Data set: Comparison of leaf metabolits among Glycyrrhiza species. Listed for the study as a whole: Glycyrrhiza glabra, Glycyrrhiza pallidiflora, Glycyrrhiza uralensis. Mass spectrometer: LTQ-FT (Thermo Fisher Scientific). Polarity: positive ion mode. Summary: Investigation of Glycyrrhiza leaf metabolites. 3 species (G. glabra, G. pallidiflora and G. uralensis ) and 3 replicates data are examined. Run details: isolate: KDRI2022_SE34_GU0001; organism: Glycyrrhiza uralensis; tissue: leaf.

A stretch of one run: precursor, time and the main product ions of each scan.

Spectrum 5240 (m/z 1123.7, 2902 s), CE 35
863.5 3
994.6 7
1037.7 4
1065.6 100
1066.7 3
1095.6 3
1105.7 24

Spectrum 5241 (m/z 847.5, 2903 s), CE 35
351.3 5
413.2 2
499.3 3
519.3 59
536.3 2
537.4 2
551.3 4
569.3 100
570.3 3
685.4 3
691.3 3
760.5 4
777.4 4
828.4 3

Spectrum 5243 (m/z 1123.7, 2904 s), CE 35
863.5 3
994.6 7
1037.7 4
1065.6 100
1066.7 3
1095.7 4
1105.6 24

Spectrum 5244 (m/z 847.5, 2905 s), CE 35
351.3 4
499.3 2
519.3 49
551.3 2
552.4 2
569.3 100
685.5 2
691.4 2
760.5 7
761.5 3
777.5 4
828.5 4
829.6 2

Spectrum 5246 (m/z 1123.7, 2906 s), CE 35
863.5 2
994.6 8
1037.6 5
1065.6 100
1066.6 4
1095.7 4
1105.7 25

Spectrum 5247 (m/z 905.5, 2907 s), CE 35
347.1 2
405.3 3
465.3 12
519.4 8
627.3 100
628.2 3
681.4 99
682.4 2
743.5 18
847.6 3

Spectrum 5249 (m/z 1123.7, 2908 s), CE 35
994.6 7
1037.6 4
1065.6 100
1066.7 4
1095.7 4
1105.7 25

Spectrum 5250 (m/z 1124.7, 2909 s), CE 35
994.6 6
995.6 8
1037.7 3
1038.7 4
1065.7 77
1066.7 100
1095.7 2
1096.7 4
1105.7 16
1106.7 24

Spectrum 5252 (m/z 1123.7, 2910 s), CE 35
863.6 2
994.6 7
1037.6 4
1065.6 100
1066.6 3
1095.6 4
1105.7 24

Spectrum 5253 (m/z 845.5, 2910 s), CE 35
533.4 2
535.3 14
551.3 13
683.5 2
689.4 3
707.4 4
729.4 3
747.5 11
759.4 100
775.4 3
776.4 3
827.5 30

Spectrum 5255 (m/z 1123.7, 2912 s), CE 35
863.4 2
994.6 8
1037.7 4
1065.6 100
1066.6 4
1095.6 3
1105.7 24

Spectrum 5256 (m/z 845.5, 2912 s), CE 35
535.3 16
551.3 11
683.5 2
689.4 2
707.4 3
729.4 2
733.5 2
747.5 10
759.4 100
775.5 4
776.5 2
827.5 31

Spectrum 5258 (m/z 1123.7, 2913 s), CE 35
863.4 2
994.6 8
1037.6 4
1065.6 100
1066.6 3
1095.6 3
1105.7 25

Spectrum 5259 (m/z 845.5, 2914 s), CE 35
535.3 16
551.3 12
683.6 2
689.4 3
707.4 4
729.5 3
747.4 11
759.4 100
775.5 3
776.5 3
827.5 29

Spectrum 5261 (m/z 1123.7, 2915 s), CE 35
863.5 3
994.6 7
1037.6 4
1065.6 100
1066.7 3
1095.7 4
1105.7 25

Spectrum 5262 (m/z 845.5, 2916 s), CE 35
535.3 15
551.3 12
683.5 2
689.4 3
707.5 3
729.5 2
747.4 10
759.4 100
775.5 4
776.5 2
799.5 2
827.5 29

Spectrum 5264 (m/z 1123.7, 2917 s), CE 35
863.5 2
994.6 7
1037.7 3
1065.6 100
1066.6 4
1095.6 3
1105.7 24

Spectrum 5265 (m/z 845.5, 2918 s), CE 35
533.4 2
535.3 15
551.3 14
683.4 3
689.4 3
707.4 4
729.4 3
733.4 2
747.4 11
759.4 100
775.5 3
776.4 2
826.9 3
827.5 27

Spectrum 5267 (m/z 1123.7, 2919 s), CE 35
863.4 3
994.6 7
1037.7 4
1065.6 100
1066.6 3
1095.6 4
1105.7 24

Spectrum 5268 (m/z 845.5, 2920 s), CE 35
533.4 3
535.3 20
551.3 18
553.4 2
683.5 2
689.4 3
707.4 3
729.4 3
733.5 2
747.4 11
759.4 100
775.5 3
776.4 3
799.5 3
827.5 29

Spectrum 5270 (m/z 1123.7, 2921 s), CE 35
863.5 2
994.6 8
1037.6 3
1065.6 100
1066.6 4
1095.6 3
1105.6 24

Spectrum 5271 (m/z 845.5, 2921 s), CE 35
453.3 2
465.3 2
533.3 5
535.3 25
551.3 20
553.4 3
683.6 3
689.4 3
707.4 3
733.6 2
747.4 12
759.4 100
775.4 4
776.4 2
799.5 3
827.5 33

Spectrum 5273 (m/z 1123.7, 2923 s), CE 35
863.5 2
994.6 7
1037.6 4
1065.6 100
1066.7 3
1095.6 4
1105.7 24

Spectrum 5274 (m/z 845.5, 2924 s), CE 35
453.4 3
519.4 5
533.4 8
535.3 33
536.3 3
551.3 32
553.3 7
683.4 4
707.4 3
729.5 3
733.5 2
747.5 11
759.4 100
775.4 3
776.5 3
799.5 3
826.5 4
827.5 30

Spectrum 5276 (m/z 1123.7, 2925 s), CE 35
863.5 2
898.6 2
994.6 7
1037.6 3
1065.6 100
1066.6 3
1095.7 4
1105.7 25

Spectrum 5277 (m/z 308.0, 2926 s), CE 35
175.0 8
180.1 3
202.0 29
208.1 8
209.2 9
216.0 3
238.1 3
244.1 90
245.1 13
265.9 56
280.0 100

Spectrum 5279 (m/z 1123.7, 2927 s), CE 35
863.6 2
994.6 7
1037.6 4
1065.6 100
1066.6 4
1095.7 3
1105.6 25

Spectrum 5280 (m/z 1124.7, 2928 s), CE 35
863.5 2
994.6 6
995.6 7
1037.6 2
1038.6 4
1065.6 70
1066.6 100
1067.6 2
1095.6 2
1096.7 3
1105.6 15
1106.6 27

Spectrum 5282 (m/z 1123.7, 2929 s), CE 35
863.5 2
994.6 8
1037.6 4
1065.6 100
1066.7 3
1095.7 4
1105.7 24

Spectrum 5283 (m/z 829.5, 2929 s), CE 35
465.3 5
535.3 100
759.4 8

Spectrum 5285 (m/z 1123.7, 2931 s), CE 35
994.6 7
1037.6 4
1065.6 100
1066.7 3
1095.7 4
1105.6 25

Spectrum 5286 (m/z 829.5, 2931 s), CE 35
465.2 6
535.3 100
759.4 9

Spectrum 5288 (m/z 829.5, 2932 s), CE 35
465.3 5
535.3 100
759.4 10

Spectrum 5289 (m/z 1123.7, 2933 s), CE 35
863.4 3
994.6 8
1037.6 4
1065.6 100
1066.6 4
1095.7 3
1105.6 25

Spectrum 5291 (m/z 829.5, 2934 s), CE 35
465.3 5
535.3 100
759.4 9

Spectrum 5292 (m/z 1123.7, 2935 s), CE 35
863.4 3
994.6 8
1037.7 4
1065.6 100
1066.7 3
1095.7 3
1105.7 25

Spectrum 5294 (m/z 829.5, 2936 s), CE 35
465.2 5
535.3 100
759.4 9

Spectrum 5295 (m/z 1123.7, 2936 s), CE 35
863.5 3
994.6 9
1037.6 4
1065.6 100
1066.7 3
1095.7 4
1105.7 25

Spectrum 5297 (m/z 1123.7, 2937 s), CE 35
863.5 2
994.6 8
1037.6 4
1065.6 100
1066.6 3
1095.6 3
1105.7 25

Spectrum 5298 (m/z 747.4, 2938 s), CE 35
425.2 2
469.2 38
519.3 100
585.4 3
703.4 16

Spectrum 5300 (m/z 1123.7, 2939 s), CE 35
863.5 3
994.6 7
1037.6 4
1065.6 100
1066.6 4
1095.8 3
1105.6 24

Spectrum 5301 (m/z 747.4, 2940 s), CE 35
425.3 2
469.2 54
519.3 100
585.5 4
703.4 19

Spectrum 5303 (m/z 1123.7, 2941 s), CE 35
863.5 3
994.6 7
1037.6 4
1065.6 100
1066.6 4
1095.6 4
1105.6 23

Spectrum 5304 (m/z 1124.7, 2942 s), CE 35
864.5 2
994.7 5
995.6 7
1038.6 4
1065.6 66
1066.6 100
1095.7 3
1096.7 4
1105.7 15
1106.7 25

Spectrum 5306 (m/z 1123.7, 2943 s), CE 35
863.5 3
994.6 7
1037.6 4
1065.6 100
1066.7 3
1095.6 4
1105.7 25

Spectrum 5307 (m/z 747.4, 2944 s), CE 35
425.3 5
469.2 100
519.3 73
585.4 4
703.4 18

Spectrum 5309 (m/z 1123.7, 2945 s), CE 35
863.6 2
994.6 7
1037.7 4
1065.6 100
1066.7 3
1095.6 3
1105.7 24

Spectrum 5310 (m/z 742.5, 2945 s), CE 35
267.2 6
285.2 19
335.3 12
527.4 8
545.3 100
561.4 2
562.3 5
563.1 53
606.2 2
607.2 5
644.2 2
655.7 7
693.3 9
706.8 3
723.9 3
724.8 4

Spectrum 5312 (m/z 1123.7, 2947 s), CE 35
863.5 2
994.6 8
1037.7 4
1065.6 100
1066.6 3
1095.7 4
1105.7 24

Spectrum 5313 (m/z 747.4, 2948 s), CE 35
425.3 4
469.2 100
519.3 49
585.4 3
703.5 14

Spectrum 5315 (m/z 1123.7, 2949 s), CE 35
863.5 3
994.6 8
1037.6 4
1065.6 100
1066.7 4
1095.6 4
1105.7 24

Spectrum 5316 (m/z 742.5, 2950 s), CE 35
267.3 2
285.2 17
335.3 15
485.3 4
517.4 3
527.4 5
545.4 100
561.8 5
562.5 6
563.1 56
605.4 2
607.4 6
655.5 4
671.4 2
684.0 5
687.7 3
693.3 9
723.4 5

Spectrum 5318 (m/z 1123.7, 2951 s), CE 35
863.5 3
898.5 2
994.6 8
1037.7 3
1065.6 100
1066.7 3
1095.6 4
1105.6 24

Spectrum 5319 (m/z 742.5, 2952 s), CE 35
267.2 9
285.2 13
335.3 13
545.4 100
562.5 19
563.2 60
607.4 17
645.7 4
655.6 14
656.3 4
667.8 4
679.7 4
684.1 4
686.9 5
693.5 17
711.3 4
724.2 4
727.7 3

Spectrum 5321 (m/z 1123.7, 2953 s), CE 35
863.5 2
994.6 7
1037.6 3
1065.6 100
1066.6 3
1095.6 4
1105.6 24

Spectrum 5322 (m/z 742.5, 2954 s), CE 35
267.1 6
285.2 16
335.5 10
527.4 6
545.4 100
562.1 8
563.3 54
581.9 5
605.7 7
607.3 27
645.4 7
655.6 27
656.3 7
679.0 5
693.2 56
707.3 8
724.0 7
724.9 7

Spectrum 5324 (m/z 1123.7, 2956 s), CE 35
863.5 3
994.6 7
1037.6 4
1065.6 100
1066.7 3
1095.6 4
1105.6 24

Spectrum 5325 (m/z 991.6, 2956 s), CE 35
405.3 2
519.3 9
551.4 4
615.4 3
681.4 100
682.5 2
713.4 36
829.5 13
879.4 3
893.5 8

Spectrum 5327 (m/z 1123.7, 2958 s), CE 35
863.4 3
994.6 8
1037.6 4
1065.6 100
1066.7 3
1095.6 4
1105.6 25

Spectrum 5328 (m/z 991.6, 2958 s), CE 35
405.3 3
519.3 10
551.3 5
615.3 3
681.4 100
682.4 3
713.4 43
829.5 14
879.5 3
893.5 9
